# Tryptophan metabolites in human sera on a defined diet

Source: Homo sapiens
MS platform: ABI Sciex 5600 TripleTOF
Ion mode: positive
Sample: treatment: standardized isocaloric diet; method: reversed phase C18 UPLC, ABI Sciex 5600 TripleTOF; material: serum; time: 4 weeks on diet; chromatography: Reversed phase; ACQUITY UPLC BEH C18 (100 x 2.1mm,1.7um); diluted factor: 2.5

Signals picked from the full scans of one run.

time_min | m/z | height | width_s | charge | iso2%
9.01 | 134.082 | 8.8e1 | 30 | - | -
9.01 | 84.952 | 8.5e1 | 44 | - | -
9.05 | 139.125 | 5.7e2 | 9 | - | -
9.05 | 279.155 | 2.5e2 | 21 | - | -
9.05 | 121.112 | 2.2e2 | 11 | - | -
9.05 | 81.076 | 1.9e2 | 14 | - | -
9.05 | 102.099 | 9.3e1 | 44 | - | -
9.05 | 166.103 | 6.8e1 | 21 | - | -
9.05 | 123.109 | 5.9e1 | 21 | - | -
9.09 | 165.144 | 1.1e3 | 11 | - | -
9.09 | 240.185 | 8.6e2 | 14 | - | -
9.09 | 147.131 | 8.3e2 | 11 | - | -
9.09 | 253.171 | 7.2e2 | 9 | - | -
9.09 | 85.071 | 2.8e2 | 9 | - | -
9.09 | 243.911 | 2.8e2 | 9 | - | -
9.09 | 221.138 | 2.5e2 | 14 | - | -
9.09 | 95.093 | 2.4e2 | 11 | - | -
9.09 | 208.155 | 2.4e2 | 16 | - | -
9.09 | 137.145 | 2.3e2 | 14 | - | -
9.09 | 123.128 | 2.0e2 | 14 | - | -
9.09 | 141.106 | 2.0e2 | 7 | - | -
9.09 | 257.167 | 1.7e2 | 30 | - | -
9.09 | 214.205 | 1.5e2 | 21 | - | -
9.09 | 97.962 | 1.3e2 | 30 | - | -
9.09 | 225.985 | 1.2e2 | 48 | - | -
9.09 | 129.982 | 1.2e2 | 39 | - | -
9.09 | 178.141 | 1.2e2 | 32 | - | -
9.09 | 105.079 | 1.2e2 | 11 | - | -
9.09 | 239.154 | 1.1e2 | 12 | - | -
9.09 | 218.135 | 1.1e2 | 21 | - | -
9.09 | 105.962 | 1.0e2 | 18 | - | -
9.09 | 158.097 | 1.0e2 | 18 | - | -
9.09 | 140.974 | 9.8e1 | 18 | - | -
9.09 | 151.938 | 9.7e1 | 25 | - | -
9.09 | 138.001 | 9.7e1 | 34 | - | -
9.09 | 86.103 | 6.8e1 | 48 | - | -
9.09 | 81.943 | 6.0e1 | 28 | - | -
9.09 | 125.117 | 5.9e1 | 12 | - | -
9.12 | 237.175 | 1.8e2 | 37 | - | -
9.12 | 195.117 | 1.8e2 | 14 | - | -
9.12 | 123.092 | 1.4e2 | 16 | - | -
9.12 | 86.067 | 8.0e1 | 23 | - | -
9.12 | 116.986 | 7.8e1 | 18 | - | -
9.12 | 99.053 | 7.3e1 | 76 | - | -
9.12 | 195.140 | 7.0e1 | 18 | - | -
9.12 | 115.101 | 6.4e1 | 21 | - | -
9.12 | 139.090 | 6.1e1 | 14 | - | -
9.12 | 163.093 | 5.9e1 | 25 | - | -
9.16 | 141.996 | 1.0e2 | 21 | - | -
9.20 | 197.138 | 3.7e2 | 11 | - | -
9.20 | 237.136 | 3.2e2 | 9 | - | -
9.20 | 193.107 | 2.6e2 | 14 | - | -
9.20 | 463.348 | 2.0e2 | 23 | - | -
9.20 | 252.130 | 1.5e2 | 32 | - | -
9.20 | 359.248 | 1.3e2 | 18 | - | -
9.20 | 140.002 | 1.0e2 | 30 | - | -
9.20 | 125.976 | 9.6e1 | 64 | - | -
9.20 | 171.097 | 9.3e1 | 16 | - | -
9.20 | 227.152 | 9.2e1 | 21 | - | -
9.20 | 128.081 | 9.2e1 | 44 | - | -
9.20 | 165.109 | 9.1e1 | 41 | - | -
9.20 | 75.950 | 7.8e1 | 71 | - | -
9.20 | 91.512 | 7.6e1 | 30 | - | -
9.24 | 119.096 | 5.8e2 | 7 | - | -
9.24 | 179.125 | 2.4e2 | 14 | - | -
9.24 | 131.979 | 2.4e2 | 12 | - | -
9.24 | 191.958 | 1.1e2 | 23 | - | -
9.24 | 98.069 | 9.0e1 | 14 | - | -
9.28 | 292.225 | 7.5e2 | 11 | - | -
9.28 | 339.307 | 5.8e2 | 9 | - | -
9.28 | 270.238 | 4.0e2 | 11 | - | -
9.28 | 267.154 | 2.1e2 | 7 | - | -
9.28 | 241.171 | 1.9e2 | 18 | - | -
9.28 | 137.073 | 1.1e2 | 23 | - | -
9.32 | 303.922 | 1.0e2 | 32 | - | -
9.35 | 273.201 | 7.9e2 | 18 | - | -
9.35 | 195.159 | 6.5e2 | 9 | - | -
9.35 | 177.146 | 4.6e2 | 16 | - | -
9.35 | 255.188 | 4.4e2 | 12 | - | -
9.35 | 299.175 | 4.1e2 | 14 | - | -
9.35 | 91.061 | 2.5e2 | 34 | - | -
9.35 | 300.179 | 2.2e2 | 21 | - | -
9.35 | 261.158 | 1.6e2 | 16 | - | -
9.35 | 97.073 | 1.2e2 | 28 | - | -
9.35 | 392.338 | 1.0e2 | 18 | - | -
9.35 | 100.084 | 8.9e1 | 34 | - | -
9.35 | 279.193 | 8.2e1 | 16 | - | -
9.35 | 162.014 | 7.7e1 | 18 | - | -
9.35 | 196.934 | 5.7e1 | 25 | - | -
9.39 | 316.287 | 3.7e2 | 9 | - | -
9.39 | 379.303 | 3.0e2 | 12 | - | -
9.39 | 413.321 | 2.8e2 | 14 | - | -
9.39 | 234.009 | 1.7e2 | 44 | - | -
9.39 | 253.134 | 1.3e2 | 9 | - | -
9.39 | 297.204 | 1.3e2 | 14 | - | -
9.39 | 305.196 | 1.2e2 | 32 | - | -
9.39 | 144.011 | 1.2e2 | 18 | - | -
9.39 | 138.069 | 7.0e1 | 32 | - | -
9.39 | 179.088 | 6.3e1 | 25 | - | -
9.43 | 201.135 | 1.2e3 | 9 | - | -
9.47 | 209.141 | 7.6e2 | 9 | - | -
9.47 | 315.217 | 5.0e2 | 11 | - | -
9.47 | 271.237 | 5.0e2 | 16 | - | -
9.47 | 293.175 | 3.4e2 | 14 | - | -
9.47 | 293.228 | 1.9e2 | 25 | - | -
9.47 | 243.914 | 1.3e2 | 14 | - | -
9.47 | 262.888 | 1.1e2 | 30 | - | -
9.47 | 181.141 | 1.0e2 | 69 | - | -
9.47 | 217.885 | 9.9e1 | 44 | - | -
9.47 | 234.177 | 9.8e1 | 11 | - | -
9.47 | 186.004 | 8.5e1 | 44 | - | -
9.47 | 241.136 | 8.3e1 | 18 | - | -
9.47 | 330.304 | 8.0e1 | 16 | - | -
9.47 | 132.114 | 6.4e1 | 25 | - | -
9.51 | 235.159 | 1.8e2 | 44 | - | -
9.66 | 167.088 | 3.7e2 | 12 | - | -
9.66 | 209.103 | 2.3e2 | 23 | - | -
9.66 | 68.999 | 8.9e1 | 18 | - | -
9.70 | 355.153 | 4.8e2 | 9 | - | -
9.70 | 111.090 | 3.8e2 | 14 | - | -
9.70 | 207.161 | 2.5e2 | 28 | - | -
9.70 | 139.089 | 2.1e2 | 14 | - | -
9.74 | 229.170 | 9.6e2 | 18 | - | -
9.74 | 315.173 | 8.8e2 | 9 | - | -
9.74 | 190.953 | 4.2e2 | 28 | - | -
9.74 | 165.109 | 2.7e2 | 16 | - | -
9.74 | 191.127 | 2.4e2 | 18 | - | -
9.74 | 302.177 | 2.2e2 | 28 | - | -
9.74 | 265.173 | 2.1e2 | 41 | - | -
9.74 | 155.018 | 1.5e2 | 32 | - | -
9.74 | 181.107 | 1.5e2 | 23 | - | -
9.74 | 144.081 | 1.4e2 | 18 | - | -
9.74 | 158.133 | 1.4e2 | 18 | - | -
9.74 | 169.102 | 1.4e2 | 21 | - | -
9.74 | 210.138 | 1.2e2 | 23 | - | -
9.74 | 145.064 | 1.1e2 | 21 | - | -
9.78 | 358.153 | 8.7e2 | 16 | - | -
9.78 | 145.944 | 7.1e2 | 28 | - | -
9.78 | 352.356 | 5.7e2 | 28 | - | -
9.78 | 290.246 | 4.9e2 | 9 | - | -
9.78 | 351.300 | 3.6e2 | 16 | - | -
9.78 | 197.103 | 3.1e2 | 16 | - | -
9.78 | 279.127 | 3.0e2 | 16 | - | -
9.78 | 217.179 | 2.1e2 | 28 | - | -
9.78 | 309.263 | 2.0e2 | 21 | - | -
9.78 | 307.188 | 1.7e2 | 28 | - | -
9.78 | 258.916 | 9.0e1 | 18 | - | -
9.78 | 107.960 | 7.8e1 | 46 | - | -
9.78 | 251.194 | 7.7e1 | 14 | - | -
9.78 | 140.001 | 7.6e1 | 14 | - | -
9.81 | 213.133 | 8.0e2 | 9 | - | -
9.81 | 195.933 | 7.6e2 | 16 | - | -
9.81 | 195.123 | 5.8e2 | 9 | - | -
9.81 | 186.976 | 5.7e2 | 28 | - | -
9.81 | 118.097 | 4.6e2 | 18 | - | -
9.81 | 269.168 | 4.5e2 | 18 | - | -
9.81 | 309.209 | 4.0e2 | 16 | - | -
9.81 | 223.158 | 3.9e2 | 28 | - | -
9.81 | 353.359 | 3.9e2 | 14 | - | -
9.81 | 208.967 | 3.8e2 | 41 | - | -
9.81 | 196.191 | 3.2e2 | 16 | - | -
9.81 | 123.129 | 3.1e2 | 14 | - | -
9.81 | 110.971 | 3.0e2 | 25 | - | -
9.81 | 263.156 | 2.9e2 | 16 | - | -
9.81 | 275.921 | 2.8e2 | 14 | - | -
9.81 | 138.001 | 2.8e2 | 11 | - | -
9.81 | 336.171 | 2.8e2 | 21 | - | -
9.81 | 175.994 | 2.7e2 | 23 | - | -
9.81 | 301.111 | 2.6e2 | 23 | - | -
9.81 | 262.888 | 2.6e2 | 11 | - | -
9.81 | 172.011 | 2.5e2 | 9 | - | -
9.81 | 115.949 | 2.3e2 | 16 | - | -
9.81 | 122.975 | 2.3e2 | 28 | - | -
9.81 | 143.122 | 2.2e2 | 16 | - | -
9.81 | 149.108 | 2.1e2 | 62 | - | -
9.81 | 116.983 | 2.0e2 | 18 | - | -
9.81 | 101.949 | 1.9e2 | 25 | - | -
9.81 | 132.975 | 1.8e2 | 18 | - | -
9.81 | 101.972 | 1.8e2 | 48 | - | -
9.81 | 138.993 | 1.8e2 | 16 | - | -
9.81 | 221.140 | 1.7e2 | 32 | - | -
9.81 | 126.067 | 1.5e2 | 48 | - | -
9.81 | 105.079 | 1.3e2 | 14 | - | -
9.81 | 271.144 | 1.2e2 | 14 | - | -
9.81 | 120.092 | 1.2e2 | 18 | - | -
9.81 | 239.189 | 1.2e2 | 9 | - | -
9.81 | 101.069 | 1.1e2 | 28 | - | -
9.81 | 125.974 | 9.5e1 | 14 | - | -
9.81 | 111.975 | 9.0e1 | 18 | - | -
9.81 | 83.945 | 8.6e1 | 64 | - | -
9.81 | 119.967 | 6.2e1 | 30 | - | -
9.85 | 87.950 | 1.1e2 | 28 | - | -
9.85 | 367.344 | 8.5e1 | 28 | - | -
9.89 | 358.256 | 5.6e2 | 14 | - | -
9.89 | 289.226 | 3.4e2 | 16 | - | -
9.89 | 389.297 | 3.0e2 | 16 | - | -
9.89 | 184.905 | 1.5e2 | 46 | - | -
9.89 | 171.014 | 1.4e2 | 18 | - | -
9.89 | 250.205 | 1.3e2 | 28 | - | -
9.89 | 110.018 | 1.3e2 | 71 | - | -
9.89 | 110.069 | 1.3e2 | 57 | - | -
9.89 | 215.996 | 1.2e2 | 23 | - | -
9.89 | 100.941 | 1.2e2 | 25 | - | -
9.89 | 177.073 | 1.0e2 | 23 | - | -
9.89 | 181.953 | 7.7e1 | 14 | - | -
9.89 | 143.099 | 7.2e1 | 18 | - | -
9.93 | 281.171 | 3.5e2 | 16 | - | -
9.97 | 197.175 | 6.9e2 | 12 | - | -
9.97 | 331.248 | 3.4e2 | 23 | - | -
9.97 | 279.188 | 3.3e2 | 21 | - | -
9.97 | 351.222 | 1.8e2 | 14 | - | -
9.97 | 185.006 | 1.6e2 | 39 | - | -
9.97 | 151.127 | 1.6e2 | 46 | - | -
9.97 | 271.293 | 1.5e2 | 28 | - | -
9.97 | 211.155 | 1.5e2 | 25 | - | -
9.97 | 158.169 | 1.4e2 | 14 | - | -
9.97 | 171.098 | 1.3e2 | 30 | - | -
9.97 | 164.161 | 1.0e2 | 30 | - | -
9.97 | 130.098 | 8.4e1 | 37 | - | -
10.01 | 226.205 | 1.0e3 | 9 | - | -
10.01 | 153.106 | 7.8e2 | 9 | - | -
10.01 | 135.094 | 6.6e2 | 12 | - | -
10.01 | 157.138 | 5.6e2 | 9 | - | -
10.01 | 107.095 | 3.9e2 | 9 | - | -
10.01 | 363.272 | 3.4e2 | 21 | - | -
10.01 | 267.189 | 3.0e2 | 14 | - | -
10.01 | 138.991 | 1.4e2 | 25 | - | -
10.01 | 93.077 | 1.3e2 | 9 | - | -
10.01 | 209.104 | 1.3e2 | 11 | - | -
10.01 | 186.241 | 1.1e2 | 23 | - | -
10.01 | 293.207 | 1.1e2 | 14 | - | -
10.01 | 178.141 | 8.5e1 | 14 | - | -
10.04 | 253.170 | 4.5e2 | 16 | - | -
10.04 | 300.181 | 4.2e2 | 18 | - | -
10.04 | 315.216 | 4.1e2 | 9 | - | -
10.04 | 153.143 | 3.9e2 | 11 | - | -
10.04 | 251.155 | 3.3e2 | 9 | - | -
10.04 | 140.082 | 3.1e2 | 18 | - | -
10.04 | 270.310 | 3.0e2 | 14 | - | -
10.04 | 203.077 | 3.0e2 | 18 | - | -
10.04 | 135.129 | 3.0e2 | 11 | - | -
10.04 | 155.122 | 3.0e2 | 9 | - | -
10.04 | 114.101 | 2.9e2 | 53 | - | -
10.04 | 179.126 | 2.8e2 | 11 | - | -
10.04 | 136.125 | 2.3e2 | 25 | - | -
10.04 | 241.135 | 2.2e2 | 14 | - | -
10.04 | 323.187 | 2.2e2 | 18 | - | -
10.04 | 129.082 | 2.1e2 | 25 | - | -
10.04 | 137.109 | 1.9e2 | 44 | - | -
10.04 | 218.133 | 1.9e2 | 30 | - | -
10.04 | 234.008 | 1.9e2 | 25 | - | -
10.04 | 141.083 | 1.7e2 | 7 | - | -
10.04 | 171.163 | 1.6e2 | 21 | - | -
10.04 | 98.992 | 1.6e2 | 23 | - | -
10.04 | 275.195 | 1.4e2 | 18 | - | -
10.04 | 199.118 | 1.3e2 | 30 | - | -
10.04 | 125.976 | 1.3e2 | 14 | - | -
10.16 | 340.289 | 6.4e2 | 21 | - | -
10.16 | 353.322 | 4.8e2 | 11 | 1 | -
10.16 | 137.074 | 9.3e1 | 32 | - | -
10.16 | 158.098 | 7.0e1 | 21 | - | -
10.16 | 118.947 | 5.7e1 | 18 | - | -
10.20 | 210.133 | 2.7e2 | 18 | - | -
10.20 | 477.367 | 2.7e2 | 18 | - | -
10.20 | 157.982 | 2.2e2 | 60 | - | -
10.20 | 348.259 | 1.9e2 | 9 | - | -
10.20 | 269.208 | 1.6e2 | 14 | - | -
10.20 | 138.001 | 1.3e2 | 32 | - | -
10.20 | 132.017 | 1.2e2 | 18 | - | -
10.20 | 258.915 | 1.1e2 | 39 | - | -
10.20 | 111.973 | 8.8e1 | 11 | - | -
10.20 | 139.053 | 7.9e1 | 32 | - | -
10.24 | 172.151 | 5.2e2 | 9 | - | -
10.24 | 155.122 | 5.0e2 | 9 | - | -
10.24 | 367.265 | 3.7e2 | 12 | - | -
10.24 | 188.148 | 1.5e2 | 18 | - | -
10.24 | 225.136 | 1.5e2 | 14 | - | -
10.24 | 213.137 | 1.3e2 | 18 | - | -
10.24 | 169.103 | 1.2e2 | 28 | - | -
10.24 | 128.084 | 9.8e1 | 28 | - | -
10.24 | 165.080 | 6.6e1 | 14 | - | -
10.27 | 124.976 | 1.2e3 | 28 | - | -
10.27 | 117.945 | 1.1e3 | 21 | - | -
10.27 | 98.969 | 9.1e2 | 60 | - | -
10.27 | 115.974 | 9.0e2 | 18 | - | -
10.27 | 126.975 | 6.3e2 | 76 | - | -
10.27 | 391.333 | 6.1e2 | 28 | - | -
10.27 | 149.038 | 5.4e2 | 18 | - | -
10.27 | 143.973 | 5.3e2 | 32 | - | -
10.27 | 413.318 | 5.2e2 | 12 | - | -
10.27 | 128.964 | 5.0e2 | 30 | - | -
10.27 | 255.187 | 4.9e2 | 21 | - | -
10.27 | 279.127 | 4.7e2 | 12 | - | -
10.27 | 352.355 | 4.6e2 | 44 | - | -
10.27 | 99.977 | 4.6e2 | 41 | - | -
10.27 | 100.965 | 4.3e2 | 57 | - | -
10.27 | 135.093 | 4.2e2 | 14 | - | -
10.27 | 273.200 | 4.2e2 | 16 | - | -
10.27 | 267.153 | 3.9e2 | 16 | - | -
10.27 | 233.184 | 3.9e2 | 9 | - | -
10.27 | 251.155 | 3.9e2 | 14 | - | -
10.27 | 193.143 | 3.9e2 | 21 | - | -
10.27 | 236.965 | 3.9e2 | 25 | - | -
10.27 | 97.974 | 3.8e2 | 37 | - | -
10.27 | 350.273 | 3.5e2 | 12 | - | -
10.27 | 108.090 | 3.5e2 | 30 | - | -
10.27 | 114.982 | 3.5e2 | 32 | - | -
10.27 | 130.062 | 3.4e2 | 57 | - | -
10.27 | 207.124 | 3.4e2 | 12 | - | -
10.27 | 117.970 | 3.3e2 | 28 | - | -
10.27 | 261.167 | 3.3e2 | 25 | - | -
10.27 | 126.983 | 3.1e2 | 18 | - | -
10.27 | 334.276 | 2.9e2 | 23 | - | -
10.27 | 94.973 | 2.8e2 | 76 | - | -
10.27 | 292.259 | 2.7e2 | 14 | - | -
10.27 | 130.099 | 2.6e2 | 9 | - | -
10.27 | 305.194 | 2.5e2 | 28 | - | -
10.27 | 243.913 | 2.5e2 | 9 | - | -
10.27 | 85.948 | 2.4e2 | 12 | - | -
10.27 | 253.136 | 2.4e2 | 14 | - | -
10.27 | 90.514 | 2.3e2 | 46 | - | -
10.27 | 279.191 | 2.3e2 | 23 | - | -
10.27 | 223.122 | 2.2e2 | 12 | - | -
10.27 | 167.089 | 2.2e2 | 14 | - | -
10.27 | 283.150 | 2.2e2 | 9 | - | -
10.27 | 185.174 | 2.1e2 | 25 | - | -
10.27 | 125.996 | 2.1e2 | 9 | - | -
10.27 | 261.140 | 2.0e2 | 14 | - | -
10.27 | 91.061 | 2.0e2 | 28 | - | -
10.27 | 127.051 | 1.9e2 | 14 | - | -
10.27 | 251.193 | 1.9e2 | 18 | - | -
10.27 | 187.079 | 1.9e2 | 14 | - | -
10.27 | 316.250 | 1.9e2 | 23 | - | -
10.27 | 167.935 | 1.8e2 | 14 | - | -
10.27 | 387.283 | 1.8e2 | 7 | - | -
10.27 | 167.123 | 1.7e2 | 48 | - | -
10.27 | 125.974 | 1.6e2 | 23 | - | -
10.27 | 161.028 | 1.6e2 | 16 | - | -
10.27 | 131.979 | 1.5e2 | 16 | - | -
10.27 | 171.015 | 1.5e2 | 34 | - | -
10.27 | 119.966 | 1.5e2 | 14 | - | -
10.27 | 291.191 | 1.5e2 | 12 | - | -
10.27 | 140.001 | 1.5e2 | 30 | - | -
10.27 | 103.965 | 1.4e2 | 25 | - | -
10.27 | 133.942 | 1.4e2 | 78 | - | -
10.27 | 170.135 | 1.2e2 | 64 | - | -
10.27 | 144.998 | 1.2e2 | 14 | - | -
10.27 | 123.110 | 1.2e2 | 71 | - | -
10.27 | 311.181 | 1.1e2 | 18 | - | -
10.27 | 145.113 | 1.1e2 | 16 | - | -
10.27 | 183.098 | 1.1e2 | 39 | - | -
10.27 | 102.963 | 7.9e1 | 37 | - | -
10.27 | 86.066 | 7.8e1 | 25 | - | -
10.27 | 108.971 | 7.6e1 | 16 | - | -
10.31 | 151.091 | 4.9e2 | 7 | - | -
10.31 | 53.017 | 4.0e2 | 28 | - | -
10.31 | 55.011 | 3.2e2 | 14 | - | -
10.31 | 61.043 | 3.1e2 | 41 | - | -
10.31 | 107.094 | 2.8e2 | 9 | - | -
10.31 | 85.001 | 1.1e2 | 62 | - | -
10.31 | 79.005 | 8.1e1 | 23 | - | -
10.31 | 219.163 | 6.6e1 | 16 | - | -
10.35 | 172.995 | 2.3e2 | 21 | - | -
10.35 | 127.086 | 1.5e2 | 21 | - | -
10.35 | 209.103 | 1.4e2 | 14 | - | -
10.35 | 165.145 | 1.3e2 | 32 | - | -
10.35 | 100.084 | 1.1e2 | 55 | - | -
10.35 | 144.010 | 7.8e1 | 39 | - | -
10.39 | 353.323 | 5.3e2 | 9 | - | -
10.39 | 295.187 | 5.2e2 | 23 | - | -
10.39 | 252.164 | 3.6e2 | 11 | - | -
10.39 | 383.251 | 3.6e2 | 14 | - | -
10.39 | 129.065 | 2.8e2 | 18 | - | -
10.39 | 84.003 | 2.7e2 | 25 | - | -
10.39 | 317.181 | 2.5e2 | 16 | - | -
10.39 | 271.187 | 1.8e2 | 16 | - | -
10.39 | 179.089 | 1.5e2 | 18 | - | -
10.39 | 113.044 | 1.0e2 | 23 | - | -
10.39 | 268.135 | 9.0e1 | 23 | - | -
10.39 | 142.100 | 5.6e1 | 23 | - | -
10.43 | 213.170 | 1.1e3 | 11 | - | -
10.43 | 313.136 | 6.1e2 | 9 | - | -
10.43 | 276.263 | 5.6e2 | 11 | - | -
10.43 | 259.267 | 4.8e2 | 7 | - | -
10.43 | 95.093 | 4.5e2 | 11 | - | -
10.43 | 136.075 | 4.4e2 | 39 | - | -
10.43 | 69.999 | 4.3e2 | 23 | - | -
10.43 | 185.136 | 3.9e2 | 14 | - | -
10.43 | 135.958 | 3.6e2 | 9 | - | -
10.43 | 308.254 | 3.5e2 | 11 | - | -
10.43 | 301.182 | 3.5e2 | 9 | - | -
10.43 | 121.111 | 2.4e2 | 9 | - | -
10.43 | 137.146 | 2.3e2 | 9 | - | -
10.43 | 212.185 | 2.3e2 | 18 | - | -
10.43 | 183.120 | 2.2e2 | 11 | - | -
10.43 | 123.092 | 2.2e2 | 16 | - | -
10.43 | 298.169 | 2.1e2 | 11 | - | -
10.43 | 132.078 | 2.0e2 | 25 | - | -
10.43 | 195.157 | 2.0e2 | 23 | - | -
10.43 | 93.078 | 1.9e2 | 11 | - | -
